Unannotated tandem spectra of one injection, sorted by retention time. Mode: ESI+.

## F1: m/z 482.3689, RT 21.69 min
strong (>30%): 227.2005
medium (5-30%): 89.0603 133.0860 228.2038
weak (<5%): 57.0707 71.0863 85.1018

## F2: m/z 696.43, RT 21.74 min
strong (>30%): 149.0235 167.0704 169.0262 169.1010 173.0598 175.0755 177.1123
medium (5-30%): 157.0863 179.1066 195.0806 213.0526 239.1276 241.1436 285.1113

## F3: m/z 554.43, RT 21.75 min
strong (>30%): 227.2005
medium (5-30%): 133.0860 171.1379 173.0595 228.2040 316.2846 360.3108 404.3367 448.3628 536.4160 537.4190 554.4263
weak (<5%): 175.0754 272.2580

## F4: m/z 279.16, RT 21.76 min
strong (>30%): 149.0235 160.9896 179.0002
medium (5-30%): 118.9429 136.9534 150.0268 180.0027
weak (<5%): 177.0052 197.0108

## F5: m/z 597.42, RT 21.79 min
strong (>30%): 227.2005 448.3631 492.3893 580.4421
medium (5-30%): 133.0860 173.0597 228.2041 316.2843 360.3106 404.3371 426.2693 493.3926 536.4161 581.4453

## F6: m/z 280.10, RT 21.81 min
strong (>30%): 149.0233 160.9895 179.0001
medium (5-30%): 118.9428 136.9532 150.0266 180.0025
weak (<5%): 90.9482 177.0051

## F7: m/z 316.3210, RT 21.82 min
strong (>30%): 106.0866 316.3206
medium (5-30%): 57.0707 71.0863 85.1018 88.0763 298.3099
weak (<5%): 69.0706 70.0659 81.0705 83.0861 95.0861 102.0916 109.1015

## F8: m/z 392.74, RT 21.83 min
strong (>30%): 149.0233
medium (5-30%): 150.0266 167.0339 227.2004

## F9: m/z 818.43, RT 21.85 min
strong (>30%): 169.1012 173.0598 175.0755 211.1482 219.1014 255.1381 800.5734
medium (5-30%): 177.1122 239.1274 283.1697 285.1117 536.4161 580.4427 624.4688

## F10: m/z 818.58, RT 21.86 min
strong (>30%): 169.1011 173.0598 175.0755 211.1481 219.1014 255.1381 800.5729 818.5833
medium (5-30%): 177.1122 195.0805 283.1692 536.4157 580.4422 624.4677

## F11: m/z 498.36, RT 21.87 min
strong (>30%): 113.0601 199.1692
medium (5-30%): 105.0339 133.0860 171.1379 173.0595 185.1536 200.1725 227.2004
weak (<5%): 115.0869 149.0234 173.0716

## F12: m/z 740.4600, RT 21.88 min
strong (>30%): 167.0704 169.0262 169.1012 173.0599 175.0757 277.0859 585.2700
medium (5-30%): 177.1124 179.1067 195.0808 219.1013 239.1280 241.1437 285.1116

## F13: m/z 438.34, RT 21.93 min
strong (>30%): 227.2005
medium (5-30%): 133.0860 228.2039
weak (<5%): 149.0234

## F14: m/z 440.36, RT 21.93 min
strong (>30%): 227.2004
medium (5-30%): 133.0860 149.0233 228.2038
weak (<5%): 177.1121

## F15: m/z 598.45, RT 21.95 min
strong (>30%): 227.2006 360.3107 580.4421 598.4526
medium (5-30%): 133.0861 173.0598 228.2041 316.2844 404.3370 426.2700 448.3629 492.3895 536.4161 581.4455

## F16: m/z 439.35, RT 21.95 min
strong (>30%): 227.2005
medium (5-30%): 133.0860 228.2038
weak (<5%): 149.0234

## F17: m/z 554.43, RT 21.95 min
strong (>30%): 227.2005 554.4265
medium (5-30%): 133.0861 173.0594 228.2040 316.2845 360.3106 404.3368 448.3630 536.4157 537.4194
weak (<5%): 171.1381 382.2438 492.3886

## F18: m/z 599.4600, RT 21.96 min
strong (>30%): 133.0860 227.2005 360.3105 404.3367 448.3630 492.3892 536.4155 580.4418 581.4454 599.4557
medium (5-30%): 173.0598 254.2477 316.2841 426.2689

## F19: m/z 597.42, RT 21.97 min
strong (>30%): 227.2005 360.3105 580.4419
medium (5-30%): 133.0860 173.0598 228.2041 316.2842 386.3263 404.3369 426.2694 448.3630 492.3892 536.4158 581.4452

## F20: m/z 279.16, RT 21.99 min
strong (>30%): 149.0233 160.9895 179.0001
medium (5-30%): 118.9428 136.9532 150.0267 180.0025
weak (<5%): 177.0049 197.0108

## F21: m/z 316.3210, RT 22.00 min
strong (>30%): 106.0867 316.3209
medium (5-30%): 57.0708 71.0863 85.1018 88.0763 298.3102
weak (<5%): 69.0707 70.0659 81.0706 83.0862 95.0862 102.0917 107.0910

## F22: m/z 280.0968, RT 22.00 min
strong (>30%): 118.9429 136.9533 149.0234 160.9895 179.0002
medium (5-30%): 57.0708 90.9483 150.0267 180.0026
weak (<5%): 69.0706 83.0862 113.0600 177.0051 197.0106

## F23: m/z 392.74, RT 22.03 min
strong (>30%): 149.0234
medium (5-30%): 150.0267 167.0339 227.2005

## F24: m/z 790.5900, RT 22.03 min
strong (>30%): 173.0599 227.2007 228.2040
medium (5-30%): 167.0705 169.1012 175.0757 177.1124 179.1066 195.0808 217.0859 219.1011 239.1280 241.1438 285.1118

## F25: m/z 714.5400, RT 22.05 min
strong (>30%): 227.2005
medium (5-30%): 149.0234 167.0704 169.1012 173.0598 175.0757 476.3946 520.4212 696.5258 697.5289 714.5366
weak (<5%): 285.1120 564.4471 652.4998

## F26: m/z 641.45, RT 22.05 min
strong (>30%): 448.3629 624.4679 625.4715
medium (5-30%): 227.2004 254.2476 316.2846 360.3106 386.3262 404.3367 430.3524 470.2956 474.3785 492.3894 580.4424

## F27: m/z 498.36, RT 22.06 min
strong (>30%): 113.0601 199.1693
medium (5-30%): 105.0339 133.0861 171.1379 185.1536 200.1726 227.2005
weak (<5%): 115.0869 173.0595 173.0715

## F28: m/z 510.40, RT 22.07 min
strong (>30%): 227.2004
medium (5-30%): 113.0600 133.0860 171.1379 228.2039 492.3892 510.4000
weak (<5%): 122.0814 316.2842

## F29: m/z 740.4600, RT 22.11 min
strong (>30%): 169.0263 169.1012 173.0600 175.0757
medium (5-30%): 167.0704 177.1124 179.1068 195.0807 197.0965 211.1484 219.1015 239.1280 241.1438 285.1117

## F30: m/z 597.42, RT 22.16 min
strong (>30%): 360.3106 580.4421 581.4453
medium (5-30%): 227.2005 254.2478 316.2845 386.3261 404.3369 426.2695 430.3528 448.3633 474.3792 492.3892 536.4163

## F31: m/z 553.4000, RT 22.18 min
strong (>30%): 227.2006 360.3107 536.4161
medium (5-30%): 133.0861 173.0597 228.2043 254.2478 316.2845 382.2431 404.3369 430.3529 448.3633 492.3896 537.4193

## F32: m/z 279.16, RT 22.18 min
strong (>30%): 149.0234 160.9895 179.0002
medium (5-30%): 118.9429 136.9533 150.0267 180.0026
weak (<5%): 90.9483 177.0050

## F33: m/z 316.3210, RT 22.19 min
strong (>30%): 106.0867 316.3207
medium (5-30%): 57.0707 71.0863 85.1018 88.0763
weak (<5%): 69.0708 70.0659 81.0705 95.0860 107.0909 109.1015 225.0423 298.3101

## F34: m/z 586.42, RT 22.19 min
strong (>30%): 185.1537 199.1693
medium (5-30%): 133.0860 173.0598 186.1570 200.1729
weak (<5%): 175.0756 177.1124 227.2005

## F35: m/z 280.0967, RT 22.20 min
strong (>30%): 118.9429 136.9533 149.0234 160.9896 179.0002
medium (5-30%): 57.0708 90.9483 150.0267 180.0027
weak (<5%): 72.9378 177.0051 230.8682

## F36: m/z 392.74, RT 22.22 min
strong (>30%): 149.0233
medium (5-30%): 150.0266 167.0338 227.2004

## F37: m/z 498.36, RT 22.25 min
strong (>30%): 113.0601 199.1692
medium (5-30%): 105.0339 133.0860 185.1536 200.1725 227.2004
weak (<5%): 115.0870 173.0594 173.0715

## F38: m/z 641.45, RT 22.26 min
strong (>30%): 227.2005 404.3368 624.4682
medium (5-30%): 133.0861 173.0597 175.0757 228.2039 316.2845 360.3105 448.3632 470.2961 492.3892 580.4418 625.4714

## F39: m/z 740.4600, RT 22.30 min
strong (>30%): 167.0705 169.0264 169.1013 173.0600 175.0758
medium (5-30%): 177.1124 179.1068 195.0809 197.1175 219.1013 227.2007 239.1281 241.1437 285.1117

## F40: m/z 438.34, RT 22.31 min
strong (>30%): 227.2005
medium (5-30%): 133.0860 228.2038
weak (<5%): 149.0234 177.1121

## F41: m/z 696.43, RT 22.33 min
strong (>30%): 149.0235 169.0262 169.1011 173.0599 175.0756 177.1123
medium (5-30%): 157.0861 167.0704 179.1066 195.0805 213.0525 239.1274 257.0781 285.1117

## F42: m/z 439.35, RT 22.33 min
strong (>30%): 227.2005
medium (5-30%): 133.0860 228.2039 437.1896
weak (<5%): 113.0601 149.0234 171.1381 177.1121

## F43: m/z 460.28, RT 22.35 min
strong (>30%): 125.0001 133.0861 169.0262
medium (5-30%): 98.9849 113.0603 167.0560 177.1124 213.0525 227.2006 231.0636 319.1149 359.0284
weak (<5%): 119.0857 257.0784

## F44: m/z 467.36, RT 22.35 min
strong (>30%): 227.2005
medium (5-30%): 113.0601 133.0861 228.2041 228.2317 448.3632
weak (<5%): 105.0339 171.1381 210.2215

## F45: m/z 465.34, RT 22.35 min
strong (>30%): 227.2006
medium (5-30%): 113.0601 133.0861 228.2040 448.3632
weak (<5%): 105.0340 210.2216 228.2317 360.0291 361.0263

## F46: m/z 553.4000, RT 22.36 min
strong (>30%): 227.2005 316.2845 536.4158 537.4193
medium (5-30%): 228.2039 254.2478 272.2583 298.2740 317.2878 360.3107 382.2433 404.3370 448.3631 492.3893

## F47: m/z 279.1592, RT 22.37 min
strong (>30%): 118.9428 136.9532 149.0233 160.9894 179.0001
medium (5-30%): 57.0707 90.9482 150.0266 180.0023
weak (<5%): 177.0050

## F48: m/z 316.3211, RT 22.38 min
strong (>30%): 106.0867 316.3208
medium (5-30%): 57.0708 71.0863 85.1018 88.0763
weak (<5%): 69.0707 70.0659 81.0705 83.0862 95.0860 109.1015 149.0596 298.3102

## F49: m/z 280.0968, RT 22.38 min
strong (>30%): 118.9429 136.9533 149.0234 160.9895 179.0001
medium (5-30%): 57.0707 90.9483 150.0267 180.0025
weak (<5%): 72.9378 177.0051 197.0108 230.8683

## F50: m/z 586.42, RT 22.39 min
strong (>30%): 199.1694
medium (5-30%): 133.0862 173.0598 175.0756 177.1122 185.1537 200.1727 227.2006
weak (<5%): 167.0703 169.1012 197.1172 241.1431 437.1924

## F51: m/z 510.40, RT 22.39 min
strong (>30%): 227.2006
medium (5-30%): 113.0602 133.0861 228.2041 316.2844 360.3108 404.3371 492.3893 510.4001
weak (<5%): 122.0815 210.2216 272.2582 448.3638 493.3926

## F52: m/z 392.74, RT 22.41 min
strong (>30%): 149.0234
medium (5-30%): 150.0266 167.0339 227.2005

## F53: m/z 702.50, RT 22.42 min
strong (>30%): 173.0598 227.2006
medium (5-30%): 175.0757 217.0859 228.2039 247.1117 265.1221 288.2896 337.1427
weak (<5%): 149.0598 167.0704 169.1012 293.1163 702.4981

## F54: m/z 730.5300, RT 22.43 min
strong (>30%): 169.1013 173.0600 175.0756 211.1483 219.1014 227.2006 712.5209 730.5316
medium (5-30%): 167.0704 255.1383 285.1116 492.3898 536.4163 713.5244

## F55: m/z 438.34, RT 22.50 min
strong (>30%): 227.2005
medium (5-30%): 133.0860 171.1380 228.2038
weak (<5%): 113.0600 149.0234 177.1122 199.1693

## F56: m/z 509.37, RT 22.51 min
strong (>30%): 227.2005 492.3893
medium (5-30%): 113.0601 133.0860 228.2041 254.2477 272.2581 316.2845 338.2170 360.3105 404.3367 448.3627 493.3927
weak (<5%): 317.2871

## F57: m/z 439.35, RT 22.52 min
strong (>30%): 227.2005
medium (5-30%): 133.0860 149.0234 171.1379 177.1120 228.2038
weak (<5%): 437.1882

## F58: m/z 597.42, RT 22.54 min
strong (>30%): 227.2005 360.3105 404.3368
medium (5-30%): 133.0860 173.0598 210.2216 228.2040 254.2478 316.2846 361.3143 405.3405 448.3631 492.3890 580.4418

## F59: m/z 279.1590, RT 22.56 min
strong (>30%): 118.9429 136.9532 149.0234 160.9895 179.0001
medium (5-30%): 57.0707 90.9482 150.0266 180.0025
weak (<5%): 177.0051

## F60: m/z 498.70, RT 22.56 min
strong (>30%): 185.1536 199.1692
medium (5-30%): 113.0600 133.0860 173.0710 186.1569 200.1725 227.2004
weak (<5%): 105.0339 115.0869

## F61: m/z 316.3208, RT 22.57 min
strong (>30%): 106.0867 316.3208
medium (5-30%): 57.0707 71.0863 85.1018 88.0763
weak (<5%): 69.0706 70.0659 83.0863 89.0603 95.0859 107.0910 149.0599 298.3098

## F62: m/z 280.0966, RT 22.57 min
strong (>30%): 118.9429 136.9533 149.0234 160.9895 179.0002
medium (5-30%): 57.0707 90.9483 150.0267 180.0026
weak (<5%): 72.9378 161.9918 177.0050 230.8683

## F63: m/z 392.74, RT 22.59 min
strong (>30%): 149.0233
medium (5-30%): 150.0266 167.0339 227.2004

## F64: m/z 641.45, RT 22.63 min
strong (>30%): 227.2005
medium (5-30%): 133.0860 173.0597 175.0755 210.2216 228.2039 228.2317 448.3633 492.3894 536.4158 624.4679 625.4714
weak (<5%): 169.1010 580.4412

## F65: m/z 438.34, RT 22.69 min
strong (>30%): 227.2004
medium (5-30%): 133.0860 149.0233 228.2038
weak (<5%): 113.0600 177.1121 199.1691

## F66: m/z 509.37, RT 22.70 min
strong (>30%): 227.2004
medium (5-30%): 113.0601 133.0860 228.2039 272.2582 316.2843 448.3622 492.3891 493.3923
weak (<5%): 210.2219 228.2316 254.2476 338.2172

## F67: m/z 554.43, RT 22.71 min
strong (>30%): 227.2005 554.4262
medium (5-30%): 133.0860 210.2217 228.2040 254.2478 272.2583 316.2844 360.3104 361.3141 404.3368 405.3400 448.3625 536.4153

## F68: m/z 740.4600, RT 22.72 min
strong (>30%): 169.0263 173.0600 175.0757
medium (5-30%): 167.0704 169.1012 177.1124 179.1068 195.0807 197.0965 213.0911 227.2007 239.1281 241.1438 285.1118

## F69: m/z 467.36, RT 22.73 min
strong (>30%): 227.2005
medium (5-30%): 105.0340 113.0601 133.0861 210.2215 228.2041 228.2318 254.2479 272.2582 316.2842 404.3369 448.3629 449.3659
weak (<5%): 360.3103

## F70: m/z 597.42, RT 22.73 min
strong (>30%): 227.2005
medium (5-30%): 133.0861 173.0596 210.2216 228.2040 228.2318 254.2476 316.2839 360.3102 404.3363 448.3628 492.3895 580.4421 581.4459

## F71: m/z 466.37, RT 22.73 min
strong (>30%): 227.2004
medium (5-30%): 113.0600 133.0860 228.2040 272.2580 448.3632 466.3736
weak (<5%): 105.0338 210.2216 228.2316 254.2474 316.2844 404.3365 449.3661

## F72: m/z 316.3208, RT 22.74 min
strong (>30%): 106.0867 316.3208
medium (5-30%): 57.0708 71.0863 85.1018 88.0763
weak (<5%): 69.0706 70.0659 81.0705 89.0604 95.0862 102.0916 225.0419 298.3100

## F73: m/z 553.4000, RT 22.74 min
strong (>30%): 227.2004
medium (5-30%): 133.0860 210.2216 228.2038 254.2477 316.2841 360.3105 404.3367 448.3629 536.4158
weak (<5%): 228.2315 361.3139 405.3392 449.3671

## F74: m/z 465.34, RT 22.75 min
strong (>30%): 227.2005
medium (5-30%): 133.0860 228.2039 272.2582 448.3628
weak (<5%): 105.0339 113.0601 228.2316 254.2478 316.2845 360.3109 404.3369 449.3663

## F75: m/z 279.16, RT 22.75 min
strong (>30%): 149.0234 160.9895 179.0001
medium (5-30%): 118.9428 136.9532 150.0267 180.0025
weak (<5%): 177.0051 197.0107 230.8683

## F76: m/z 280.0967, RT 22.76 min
strong (>30%): 118.9429 136.9532 149.0233 160.9895 179.0001
medium (5-30%): 57.0707 90.9482 150.0266 180.0026
weak (<5%): 72.9378 161.9919 177.0050 230.8682

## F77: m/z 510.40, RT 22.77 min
strong (>30%): 227.2004
medium (5-30%): 113.0600 133.0860 228.2039 316.2842 492.3893 510.3998
weak (<5%): 122.0814 210.2214 272.2583

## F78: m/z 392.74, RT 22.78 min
strong (>30%): 149.0234
medium (5-30%): 150.0267 167.0339 227.2005

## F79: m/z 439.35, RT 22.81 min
strong (>30%): 133.0860 227.2005
medium (5-30%): 149.0233 177.1122 228.2038 437.1882
weak (<5%): 113.0601 185.1537 199.1693

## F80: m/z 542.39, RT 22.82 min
strong (>30%): 199.1693
medium (5-30%): 113.0601 133.0861 149.0234 173.0596 200.1725 227.2005
weak (<5%): 437.1925

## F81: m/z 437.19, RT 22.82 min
strong (>30%): 227.2004
medium (5-30%): 185.1536 199.1692 228.2037 437.1890
weak (<5%): 113.0600 133.0860 357.2607

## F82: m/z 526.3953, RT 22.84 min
strong (>30%): 227.2004
medium (5-30%): 89.0603 133.0861 228.2037
weak (<5%): 57.0707 71.0863 85.1017 87.0446 113.0600 199.1692

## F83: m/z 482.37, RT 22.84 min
strong (>30%): 227.2004
medium (5-30%): 133.0860 199.1691 228.2037
weak (<5%): 113.0600 177.1122 401.2872

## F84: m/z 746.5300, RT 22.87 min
strong (>30%): 227.2006 228.2039
medium (5-30%): 173.0599 175.0756
weak (<5%): 167.0705 169.1013 177.1124 195.0807 219.1015 229.2066 239.1278 285.1119

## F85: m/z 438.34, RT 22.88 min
strong (>30%): 227.2005
medium (5-30%): 133.0861 149.0234 177.1120 228.2039
weak (<5%): 113.0601 125.0001 185.1536 199.1695 357.2609

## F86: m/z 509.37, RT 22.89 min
strong (>30%): 227.2005
medium (5-30%): 113.0601 133.0860 210.2217 228.2041 228.2319 272.2582 316.2842 360.3105 404.3366 492.3897
weak (<5%): 254.2474 405.3404 493.3935

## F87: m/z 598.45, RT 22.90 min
strong (>30%): 227.2005
medium (5-30%): 133.0860 173.0597 228.2039 536.4160 580.4415 598.4523
weak (<5%): 175.0755 210.2217 272.2583 537.4189 579.1400 581.4454

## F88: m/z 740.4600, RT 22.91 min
strong (>30%): 167.0703 169.0261 173.0598 175.0757
medium (5-30%): 169.1010 177.1122 179.1066 195.0805 197.0961 219.1013 227.2005 239.1276 241.1434 285.1116

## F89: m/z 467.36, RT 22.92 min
strong (>30%): 227.2005
medium (5-30%): 113.0601 133.0860 228.2039 228.2316 448.3632
weak (<5%): 105.0340 177.1122 210.2216

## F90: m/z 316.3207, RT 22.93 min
strong (>30%): 106.0867 316.3207
medium (5-30%): 57.0707 71.0863 85.1018 88.0763 298.3100
weak (<5%): 69.0705 70.0659 83.0860 95.0860 109.1015 225.0422 299.3144

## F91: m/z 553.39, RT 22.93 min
strong (>30%): 227.2004
medium (5-30%): 133.0860 210.2216 228.2039 228.2317 404.3370 448.3629 492.3890 534.3994 536.4155 537.4197
weak (<5%): 254.2478 360.3105 382.2426

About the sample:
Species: Theonella swinhoei
Instrument: Q Exactive
Preparation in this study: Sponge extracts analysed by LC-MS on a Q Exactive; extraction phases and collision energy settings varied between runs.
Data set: Theonella swinhoei (white chemotype)
